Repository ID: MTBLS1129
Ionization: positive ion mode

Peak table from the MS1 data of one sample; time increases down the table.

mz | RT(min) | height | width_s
188.069 | 2.51 | 1.8e4 | 2
509.766 | 2.51 | 1.6e4 | 2
285.100 | 2.51 | 5.8e3 | 2
417.240 | 2.51 | 5.7e3 | 4
427.989 | 2.51 | 4.5e3 | 2
602.595 | 2.51 | 4.3e3 | 2
427.741 | 2.51 | 4.3e3 | 2
528.740 | 2.51 | 4.2e3 | 3
229.155 | 2.51 | 4.1e3 | 3
210.054 | 2.51 | 4.0e3 | 2
344.184 | 2.51 | 3.8e3 | 2
473.273 | 2.51 | 3.7e3 | 3
273.955 | 2.52 | 9.6e3 | 27
231.909 | 2.52 | 8.6e3 | 2
409.213 | 2.52 | 1.8e4 | 2
364.186 | 2.52 | 8.0e3 | 3
477.056 | 2.52 | 6.3e3 | 2
428.250 | 2.52 | 5.0e3 | 4
380.222 | 2.52 | 5.0e3 | 4
298.043 | 2.52 | 4.3e3 | 26
309.180 | 2.52 | 3.9e3 | 4
596.064 | 2.52 | 3.8e3 | 2
413.762 | 2.53 | 1.9e4 | 2
539.292 | 2.53 | 7.5e3 | 2
452.916 | 2.53 | 6.9e3 | 2
272.933 | 2.53 | 5.3e3 | 17
368.185 | 2.53 | 5.2e3 | 2
510.584 | 2.53 | 7.1e3 | 1
528.281 | 2.53 | 6.9e3 | 1
587.280 | 2.53 | 5.6e3 | 2
556.983 | 2.53 | 5.2e3 | 2
620.295 | 2.53 | 4.4e3 | 2
167.549 | 2.53 | 3.9e3 | 274
562.270 | 2.53 | 3.8e3 | 3
542.289 | 2.53 | 3.7e3 | 2
295.130 | 2.54 | 7.6e3 | 2
433.838 | 2.54 | 7.5e3 | 2
542.039 | 2.54 | 5.0e3 | 2
401.235 | 2.54 | 4.0e3 | 6
405.235 | 2.54 | 3.8e3 | 4
453.726 | 2.54 | 1.1e4 | 2
740.352 | 2.54 | 1.1e4 | 2
396.872 | 2.54 | 8.5e3 | 2
454.236 | 2.54 | 7.2e3 | 3
434.036 | 2.54 | 6.6e3 | 2
130.158 | 2.54 | 5.0e3 | 3
389.655 | 2.54 | 4.8e3 | 2
140.998 | 2.54 | 4.8e3 | 3
472.791 | 2.54 | 4.5e3 | 4
363.388 | 2.54 | 4.0e3 | 1
406.215 | 2.54 | 4.0e3 | 2
453.978 | 2.55 | 1.1e4 | 2
402.270 | 2.55 | 6.5e3 | 2
141.001 | 2.55 | 5.2e3 | 28
322.708 | 2.55 | 4.0e3 | 2
626.296 | 2.55 | 3.8e3 | 2
452.493 | 2.55 | 3.8e3 | 1
327.200 | 2.56 | 1.8e4 | 2
301.696 | 2.56 | 1.5e4 | 2
344.227 | 2.56 | 1.1e4 | 2
602.387 | 2.56 | 7.3e3 | 2
396.174 | 2.56 | 6.8e3 | 3
446.261 | 2.56 | 5.3e3 | 2
530.780 | 2.56 | 4.3e3 | 3
239.966 | 2.56 | 4.3e3 | 2
603.306 | 2.56 | 4.2e3 | 2
360.212 | 2.56 | 8.2e3 | 3
481.222 | 2.56 | 5.8e3 | 3
366.165 | 2.56 | 5.8e3 | 2
218.151 | 2.56 | 4.1e3 | 26
653.326 | 2.57 | 2.4e4 | 2
416.728 | 2.57 | 1.2e4 | 2
346.141 | 2.57 | 7.7e3 | 3
424.903 | 2.57 | 5.6e3 | 3
231.095 | 2.57 | 4.8e3 | 2
375.671 | 2.57 | 4.0e3 | 2
319.142 | 2.57 | 3.9e3 | 2
373.279 | 2.57 | 1.6e4 | 2
476.558 | 2.57 | 1.2e4 | 2
528.770 | 2.57 | 4.5e3 | 3
422.246 | 2.57 | 4.5e3 | 3
417.720 | 2.57 | 3.8e3 | 2
465.241 | 2.57 | 3.8e3 | 3
394.653 | 2.57 | 3.7e3 | 1
695.359 | 2.58 | 2.3e4 | 2
543.965 | 2.58 | 2.1e4 | 2
408.223 | 2.58 | 9.7e3 | 3
408.475 | 2.58 | 6.2e3 | 3
503.289 | 2.58 | 5.3e3 | 3
546.775 | 2.58 | 5.1e3 | 2
578.792 | 2.58 | 4.0e3 | 3
391.192 | 2.58 | 3.8e3 | 3
526.294 | 2.58 | 1.9e4 | 2
526.044 | 2.58 | 1.8e4 | 2
372.219 | 2.58 | 1.7e4 | 3
332.656 | 2.58 | 9.2e3 | 2
351.835 | 2.58 | 8.8e3 | 2
377.548 | 2.58 | 7.1e3 | 2
526.797 | 2.58 | 5.6e3 | 2
701.055 | 2.58 | 5.5e3 | 2
